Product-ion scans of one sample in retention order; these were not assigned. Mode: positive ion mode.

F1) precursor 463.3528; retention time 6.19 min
```text
112.0920;14
137.0840;15
181.0340;18
186.0660;22
223.2110;100
224.9780;18
259.9770;47
268.9420;28
298.7180;14
299.1100;63
326.9860;19
328.1290;23
341.1660;23
341.8000;17
354.7740;21
355.1370;66
371.0330;12
403.3300;12
```

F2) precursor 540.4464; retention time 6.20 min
```text
88.8971;16
104.9640;18
132.9240;11
201.0320;14
223.1660;20
224.9710;59
280.9570;11
282.9611;39
298.9930;20
299.9510;14
300.3600;10
300.8690;17
301.1900;16
327.1841;100
397.3281;12
402.9230;14
419.3531;13
523.3141;23
```

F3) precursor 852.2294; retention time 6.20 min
```text
223.2210;18
240.1510;17
250.7950;14
284.7550;23
285.0940;5
299.0770;8
307.9230;8
311.0060;25
354.7810;25
355.1400;100
359.1340;24
370.8040;8
371.2000;29
429.1300;26
444.8971;15
508.9840;24
```

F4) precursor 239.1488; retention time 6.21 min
```text
89.0120;100
105.0040;7
122.9040;8
125.0120;14
133.1010;46
135.0150;4
136.9980;5
151.1880;10
174.8140;4
```

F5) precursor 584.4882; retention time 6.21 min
```text
89.0150;19
105.1360;41
133.1540;51
148.8140;10
220.9870;11
312.9160;10
315.1740;46
319.9820;10
371.3640;25
416.6811;22
420.7541;17
441.3621;100
463.4821;18
504.1860;19
507.3801;22
530.5360;11
567.2150;28
567.5310;15
```

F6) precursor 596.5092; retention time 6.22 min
```text
85.0760;8
89.0570;49
97.1090;6
117.0730;5
133.0710;42
176.9830;16
221.0860;7
271.3030;5
326.9380;6
327.2710;17
341.1920;11
355.0391;4
385.2500;7
447.3340;4
491.2060;3
506.7110;3
579.3080;7
579.6171;100
```

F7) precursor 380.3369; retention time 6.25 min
```text
89.0250;23
123.0480;4
133.0531;12
180.2020;9
195.0370;100
196.1031;7
243.1140;6
245.0500;3
256.9011;5
311.9350;4
320.2540;6
339.8000;4
363.2270;43
363.6950;4
```

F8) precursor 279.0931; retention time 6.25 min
```text
56.8980;27
58.9960;25
148.9171;100
163.0921;18
165.1610;24
172.1010;14
178.0030;18
194.9920;24
201.1140;68
205.1230;8
217.0360;8
218.9970;20
223.0030;84
233.0621;34
251.0430;73
252.1050;7
261.0760;12
```

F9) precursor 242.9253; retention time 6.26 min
```text
90.9910;50
105.0700;52
123.0840;100
140.9310;57
141.8840;98
158.9520;58
163.1360;54
167.8970;63
183.0110;94
200.8810;46
208.0980;78
217.0770;48
```

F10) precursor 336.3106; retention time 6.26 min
```text
89.0820;38
99.0070;4
151.0420;100
170.8870;6
211.8090;8
221.2480;18
243.2931;9
```

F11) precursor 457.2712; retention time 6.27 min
```text
205.2100;56
245.8180;29
252.9041;48
320.8680;98
321.7370;37
322.1880;87
372.2700;44
388.9741;26
412.2111;100
```

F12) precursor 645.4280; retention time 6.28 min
```text
86.0570;14
168.9200;5
184.1600;100
184.8830;11
237.9220;5
239.2530;10
382.1270;6
```

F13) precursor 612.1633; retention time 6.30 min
```text
223.0890;38
225.0960;7
280.9950;40
283.0651;7
285.0700;11
297.0670;52
299.0490;54
355.0580;100
371.0560;9
371.8481;4
```

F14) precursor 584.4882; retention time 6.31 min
```text
89.0870;17
105.1410;7
133.0200;40
165.1440;19
177.0230;28
209.1971;15
223.0790;12
291.3480;11
315.2720;45
359.2050;14
371.4020;16
381.4360;16
440.8930;14
441.3730;100
442.0840;17
461.2070;12
463.3021;26
567.4041;20
```

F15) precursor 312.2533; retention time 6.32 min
```text
165.0150;19
183.0460;100
206.0971;3
214.2261;3
223.9450;4
```

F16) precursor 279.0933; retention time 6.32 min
```text
87.0370;13
107.0100;7
149.0440;68
151.1600;7
167.1110;20
177.1400;8
179.0750;7
200.9700;42
219.2441;53
223.0320;100
228.1360;5
233.2580;12
238.0930;7
251.0130;86
261.2400;10
```

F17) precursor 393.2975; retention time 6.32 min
```text
71.9270;4
85.0840;8
89.1140;17
132.0510;8
133.0330;12
166.8010;12
177.0070;14
195.1490;100
209.0080;5
249.2010;11
319.2490;6
333.7370;8
359.0730;5
376.8280;12
377.2580;11
```

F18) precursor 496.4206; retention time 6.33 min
```text
85.0140;4
89.0370;25
90.9380;8
121.0510;5
123.0800;5
132.9560;33
209.0870;5
227.0870;9
239.2630;9
265.2220;9
271.0130;23
283.1780;100
375.0911;20
464.0880;5
```

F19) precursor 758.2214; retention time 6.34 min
```text
220.9961;5
249.0061;6
264.8910;9
266.9660;7
280.9920;100
324.9840;6
326.8280;11
341.0401;13
354.9120;12
362.8170;6
415.0590;25
429.0950;47
503.0990;51
560.8090;5
573.5040;17
589.4620;8
689.6401;12
690.2340;7
```

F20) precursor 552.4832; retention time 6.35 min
```text
83.1000;3
85.1020;6
89.0311;46
97.1280;5
133.1140;47
177.1480;17
221.1370;7
239.2050;4
283.1820;21
341.1200;3
491.9071;4
535.5151;100
535.9760;5
536.3930;3
```

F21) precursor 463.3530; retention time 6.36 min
```text
149.0580;39
175.0341;30
222.9750;62
233.0560;51
243.7780;35
281.0310;81
299.0791;100
327.7071;41
328.2770;28
332.2381;42
332.9300;23
348.7490;22
349.0620;28
355.1580;32
402.2420;29
413.9270;33
416.7540;20
420.1860;29
```

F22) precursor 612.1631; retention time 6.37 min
```text
223.0511;20
225.0360;5
269.1970;4
281.0350;39
285.0410;15
297.1210;34
299.0601;52
355.0770;100
371.0440;18
373.0180;3
```

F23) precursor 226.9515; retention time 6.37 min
```text
84.9881;16
90.9690;100
120.9741;5
126.0160;8
145.1720;3
158.8831;12
```

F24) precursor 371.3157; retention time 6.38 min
```text
71.0060;18
72.9080;5
101.0000;21
110.9890;55
129.0530;100
132.9330;4
146.9851;48
148.9620;5
235.0120;4
241.0600;10
244.7451;6
269.0760;4
276.1691;6
285.1850;4
286.9230;6
352.9300;3
```

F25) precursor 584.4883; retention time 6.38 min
```text
89.0310;16
105.0940;4
115.0370;5
121.1370;6
133.0051;21
165.0010;15
176.9930;10
291.1351;9
314.8830;6
315.2470;79
315.7930;4
371.0701;14
430.8650;5
439.9450;5
441.3820;100
463.2100;5
566.9000;13
567.5211;29
```

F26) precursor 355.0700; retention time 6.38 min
```text
71.0740;12
73.0920;85
91.0460;37
133.0020;12
136.0900;15
136.9630;13
161.1440;14
196.8991;22
231.0030;16
268.9980;30
280.8480;22
284.9930;100
308.8470;33
337.1810;21
```

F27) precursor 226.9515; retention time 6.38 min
```text
84.9597;5
90.9764;100
125.9859;9
143.9964;7
147.0993;4
147.1058;7
147.1125;6
147.1189;6
158.9638;27
```

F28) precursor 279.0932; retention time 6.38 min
```text
56.9580;9
80.9840;10
91.1270;15
148.9570;55
167.0441;27
173.0470;9
194.9940;45
201.0811;100
219.0600;54
220.1920;9
221.7470;7
222.8831;87
223.1870;34
233.0900;19
250.7830;46
251.0840;62
260.8540;12
```

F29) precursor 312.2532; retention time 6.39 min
```text
88.9100;9
133.0910;8
165.1440;14
183.0280;100
210.0810;5
253.1230;4
276.3020;5
294.1290;9
295.0220;10
```

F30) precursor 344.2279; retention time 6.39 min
```text
86.9090;8
89.1180;17
133.0201;32
174.8991;8
177.0901;19
222.8690;8
224.1130;9
246.9101;9
271.1790;5
281.0850;9
283.2350;6
290.0321;5
327.2570;100
```

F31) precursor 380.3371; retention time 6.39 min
```text
89.0700;22
90.9500;10
108.0361;6
133.0390;28
140.0510;4
141.0410;5
156.0800;4
164.8871;7
176.9140;4
195.0561;100
227.1800;5
257.1360;5
279.0570;7
307.1140;7
319.9420;6
353.1120;5
363.2650;60
372.2050;6
```

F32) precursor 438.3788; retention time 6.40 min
```text
87.0730;6
89.0401;42
133.1070;25
133.8700;3
151.1270;5
239.1510;100
244.7240;4
261.1060;7
302.8400;15
324.9170;4
328.8530;4
395.9091;3
396.7850;7
402.9640;6
421.4830;5
```

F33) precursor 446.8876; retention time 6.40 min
```text
97.0550;5
132.9200;7
137.1561;8
149.1030;27
158.9471;14
203.1020;7
226.8141;24
242.8540;100
243.9700;12
278.2110;7
294.0030;11
343.1600;8
391.0030;10
402.3460;8
429.3880;19
430.4000;8
```

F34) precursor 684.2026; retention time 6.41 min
```text
224.9610;27
238.9300;27
284.8140;24
301.3150;13
341.0450;51
344.9910;26
355.0020;95
359.1280;100
412.8010;15
428.9600;97
429.3181;85
429.9650;14
488.7440;27
543.3420;40
547.0770;17
569.4840;20
615.4570;26
667.4780;18
```

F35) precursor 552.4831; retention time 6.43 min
```text
89.1121;41
97.1040;4
133.0551;30
177.0841;12
283.2200;16
341.2971;6
385.3820;7
535.5250;100
536.2250;4
```

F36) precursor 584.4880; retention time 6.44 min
```text
88.9460;4
105.1451;4
120.9940;3
133.0070;19
165.1071;15
177.1521;5
209.0420;6
314.7440;6
315.2170;41
335.3230;4
359.1270;7
371.2041;13
380.9550;3
397.3410;3
441.2750;100
567.3051;22
567.6331;6
```

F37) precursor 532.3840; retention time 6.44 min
```text
89.0490;40
132.9601;12
164.9000;25
177.1390;21
185.1520;19
209.1630;12
211.0310;12
235.2381;9
277.1350;77
321.2160;26
328.7230;10
359.2870;15
382.3570;13
396.9440;13
397.4540;17
403.1481;33
486.5440;15
515.4430;100
```

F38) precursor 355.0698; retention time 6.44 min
```text
72.9530;61
135.1660;18
136.8211;12
206.0450;9
219.0761;20
240.2000;7
268.7941;22
285.0391;100
294.9040;15
310.1740;11
314.0860;9
338.3370;17
```

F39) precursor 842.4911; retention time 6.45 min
```text
184.1190;10
408.7721;6
449.9060;5
495.3540;9
533.2600;4
547.8130;7
560.4590;4
569.5990;5
591.4501;40
592.2500;7
715.3340;3
716.1980;4
774.6130;100
824.9010;5
```

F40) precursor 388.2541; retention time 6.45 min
```text
70.9760;11
89.0410;23
101.0730;5
111.0460;46
127.8630;4
129.0270;100
132.9940;34
147.0230;71
283.0660;13
343.1100;6
345.9520;7
371.2450;45
```

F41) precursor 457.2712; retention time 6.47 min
```text
261.0050;26
273.2080;26
305.0210;18
321.1750;35
321.6540;18
338.6820;23
339.1960;19
388.8791;100
389.2130;18
396.7370;24
399.1690;18
412.5001;25
413.3470;46
422.1701;41
427.0381;24
439.3850;47
440.2041;98
443.0410;28
```

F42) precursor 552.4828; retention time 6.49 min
```text
83.0650;4
85.0531;5
89.0230;28
106.8580;3
133.0871;22
177.0821;16
220.9061;4
222.9801;5
239.1860;4
281.0550;7
283.1700;21
297.9910;4
313.0500;4
341.3900;7
385.4361;7
517.0030;3
535.4860;100
536.0610;6
```

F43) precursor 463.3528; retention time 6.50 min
```text
78.9610;46
222.9980;69
239.0580;25
251.8241;100
298.8820;93
327.0180;36
337.0850;22
370.8620;31
403.2810;22
445.2210;26
```

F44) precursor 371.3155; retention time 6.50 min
```text
71.0531;9
83.0940;6
89.0150;4
101.0530;13
111.0530;76
116.0860;5
129.1060;100
133.1670;3
147.0940;61
227.2191;6
285.0310;7
355.0900;8
```

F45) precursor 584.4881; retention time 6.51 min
```text
89.0680;13
133.0190;40
165.0040;3
177.0981;15
209.0870;5
258.2070;4
291.3420;5
315.1620;62
371.1571;13
417.3690;3
441.3701;100
566.2380;4
567.2300;3
```

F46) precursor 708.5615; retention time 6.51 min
```text
227.2791;100
343.3661;4
491.6550;3
```

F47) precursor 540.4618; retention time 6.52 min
```text
89.0090;41
133.0531;61
208.9870;13
211.1051;10
224.2280;10
238.8240;9
271.1430;100
283.2321;14
291.3541;16
327.2370;49
328.0340;10
344.9760;17
357.4030;11
397.3410;77
405.0600;8
419.3180;35
511.9210;25
523.3651;13
```

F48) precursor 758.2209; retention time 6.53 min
```text
248.9730;5
264.9210;17
281.0090;100
299.0701;6
325.2281;5
340.9600;11
355.1520;10
415.2000;22
429.0440;40
498.9991;10
503.0590;73
573.3810;15
573.7780;12
621.8070;9
689.6530;10
711.7850;7
712.2770;5
712.6740;5
```

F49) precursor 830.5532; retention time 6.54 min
```text
561.4450;8
563.3560;6
643.5230;7
645.6360;24
671.5150;7
674.4620;17
676.7570;9
684.4590;8
684.8090;11
685.4860;100
686.3290;17
687.5311;27
694.7940;10
727.5430;27
730.4630;7
750.6201;6
762.7360;14
784.5940;15
```

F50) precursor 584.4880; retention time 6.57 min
```text
89.0940;13
105.0211;15
133.0710;34
165.0780;16
177.0970;8
209.1090;7
227.1920;18
247.2540;6
290.9710;6
315.2331;100
335.1330;6
371.1700;11
441.2620;94
441.9010;6
458.7090;9
463.2960;6
463.8781;8
567.5851;15
```

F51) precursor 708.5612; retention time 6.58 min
```text
227.1390;100
310.7500;4
322.7730;4
357.0421;4
359.0840;8
365.7150;4
368.7880;7
418.0570;5
431.1820;3
458.8800;7
474.6690;3
504.7260;4
526.7900;6
576.0110;4
612.7540;4
708.5650;66
```

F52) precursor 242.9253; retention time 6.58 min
```text
104.9210;13
106.9120;100
108.9500;16
141.9060;17
149.1200;12
155.8750;7
156.9960;9
159.0861;15
160.0140;33
160.8201;33
181.9640;11
182.9310;16
185.1670;7
192.2470;7
202.1990;20
208.1410;18
225.1700;8
226.0990;23
```

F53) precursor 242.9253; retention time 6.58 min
```text
106.9170;29
142.1000;6
160.9741;5
174.9090;100
182.9920;23
199.1530;13
200.1880;3
201.1241;13
201.8010;18
202.2100;3
208.1770;4
215.0020;6
225.0571;26
226.1921;26
237.1620;3
240.0171;3
```

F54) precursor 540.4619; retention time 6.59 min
```text
88.9630;12
133.0720;25
165.0380;14
212.1771;10
222.8010;8
223.1501;15
227.0050;6
240.2580;6
270.8110;13
271.1180;100
300.1210;8
325.8690;7
327.2350;26
397.2630;27
398.0150;6
441.6720;7
472.8680;10
523.3620;6
```

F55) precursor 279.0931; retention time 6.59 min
```text
119.0210;12
129.1730;19
149.0060;82
155.1920;14
165.0110;31
172.0801;22
177.1050;12
184.9041;9
194.9710;44
201.0951;10
219.1180;75
219.8950;17
222.9930;100
233.1741;28
238.0760;21
250.9131;83
251.2470;26
260.9730;10
```

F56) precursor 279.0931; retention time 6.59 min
```text
148.9450;6
200.9881;100
201.9700;7
205.0960;14
251.0800;76
260.9480;6
261.3110;4
```

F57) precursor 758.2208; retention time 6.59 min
```text
184.1490;6
220.9140;15
221.2320;7
225.1480;16
226.8380;9
281.0340;16
299.0870;100
299.9730;9
316.7590;9
355.0461;23
358.8520;21
415.0760;22
429.0161;27
501.8670;6
503.0110;42
538.6040;7
572.0790;7
685.2810;6
```

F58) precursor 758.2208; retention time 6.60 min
```text
249.1471;12
264.9310;29
281.0860;100
327.0821;9
341.0260;30
414.9810;22
429.0200;17
503.1210;57
503.8401;7
573.5570;19
574.0931;9
589.7211;9
622.8460;7
655.2750;9
690.8280;16
699.6500;7
711.6350;15
741.1750;10
```

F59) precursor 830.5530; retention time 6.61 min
```text
559.1931;15
561.4700;21
626.7521;14
643.3660;23
645.4160;100
672.4800;29
673.5041;72
674.4580;42
684.3200;16
685.5110;54
687.5471;55
694.6331;22
695.0570;20
716.8011;20
727.7310;14
762.7181;34
784.5690;19
813.5790;17
```

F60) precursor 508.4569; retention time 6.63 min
```text
71.0880;5
85.0650;3
89.0090;21
133.0741;23
177.0210;6
239.1600;20
341.3461;4
491.5320;100
```

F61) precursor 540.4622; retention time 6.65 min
```text
88.9930;7
105.0320;19
133.0860;18
176.9250;8
183.0021;11
224.0751;9
225.0280;10
226.9430;14
239.0020;10
271.0891;74
285.1501;13
327.2861;62
397.3700;100
400.9940;12
411.3310;10
489.0640;10
523.2720;8
523.5820;22
```

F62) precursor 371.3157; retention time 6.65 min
```text
71.0360;14
82.9041;3
100.9930;27
111.1410;54
129.1030;100
147.0871;44
228.0020;5
247.2170;3
259.1490;12
281.1910;5
308.2080;4
353.2060;4
355.0070;16
```

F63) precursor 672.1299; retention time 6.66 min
```text
89.0150;10
105.0760;7
221.1290;9
223.0600;69
225.1710;31
281.0440;16
284.1860;8
313.1310;10
359.2770;21
373.1940;6
400.0180;7
415.0491;100
418.6551;16
432.9940;6
459.0691;8
548.8251;10
637.0820;40
655.3120;9
```

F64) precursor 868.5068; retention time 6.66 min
```text
146.9140;10
595.5760;12
597.4420;4
617.4910;59
617.8921;6
741.4641;42
799.7590;3
800.1570;4
800.5640;100
801.0521;10
801.6420;8
851.4040;3
```

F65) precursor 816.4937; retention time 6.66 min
```text
105.0271;4
120.8580;4
132.9370;5
162.9041;21
183.9770;5
248.0831;6
368.8650;3
420.3060;3
489.1850;5
538.8570;5
633.6760;4
757.4510;100
770.2560;3
782.6930;4
```

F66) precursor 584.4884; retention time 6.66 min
```text
89.0640;14
105.0830;7
121.0420;4
133.1171;26
165.1111;9
177.1001;10
209.0221;3
221.0750;5
226.9720;4
291.1770;4
315.1870;60
371.1480;11
375.2700;3
390.7810;5
441.3550;100
441.7600;4
463.1160;6
567.5100;23
```

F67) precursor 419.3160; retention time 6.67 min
```text
71.0751;65
85.0400;62
148.9880;100
166.8771;4
```

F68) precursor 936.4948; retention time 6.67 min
```text
147.0620;8
463.1110;3
595.5440;3
595.8550;3
617.5360;33
741.4940;38
800.5961;100
801.6650;11
```

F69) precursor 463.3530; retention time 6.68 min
```text
101.0330;23
123.1550;32
223.0851;100
258.8420;75
266.8630;35
297.2780;23
301.6720;19
305.8150;37
354.9740;64
369.7390;30
405.2170;35
429.3170;66
434.6610;28
```

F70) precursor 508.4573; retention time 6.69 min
```text
85.0850;5
89.0351;25
97.0920;5
133.0860;9
176.9880;4
195.1150;4
239.0770;14
491.0561;4
491.4521;100
```

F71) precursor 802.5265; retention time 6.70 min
```text
146.9811;35
148.0190;4
464.1930;4
595.6590;3
596.5390;5
597.4470;15
597.7850;4
617.5760;13
618.4390;34
619.5440;100
620.4550;3
742.5991;25
743.4850;75
743.9100;5
744.4930;7
800.5440;4
```

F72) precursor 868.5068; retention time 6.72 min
```text
146.8871;12
595.5701;5
617.4891;50
617.8671;5
618.2141;3
618.5610;5
741.5051;39
800.6230;100
801.0540;4
801.6480;16
```

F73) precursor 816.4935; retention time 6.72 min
```text
162.9060;36
595.4200;9
633.5500;11
757.4410;100
758.4130;5
758.7290;5
```

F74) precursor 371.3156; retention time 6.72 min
```text
71.0150;11
91.0151;10
100.9890;34
111.0380;72
129.0491;100
132.0420;5
147.0060;37
187.0780;7
230.1571;6
250.9290;7
258.9570;13
259.2770;6
260.1540;9
268.1161;10
268.7160;6
285.1790;5
354.9350;11
357.0640;4
```

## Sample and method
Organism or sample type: Komagataella phaffii
Acquired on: Orbitrap ID-X
Material: yeast cells
Method: reverse phase, positive mode, MSn (MS3) on Orbitrap ID-X
Study: Komagataella phaffii lipids RP IDX
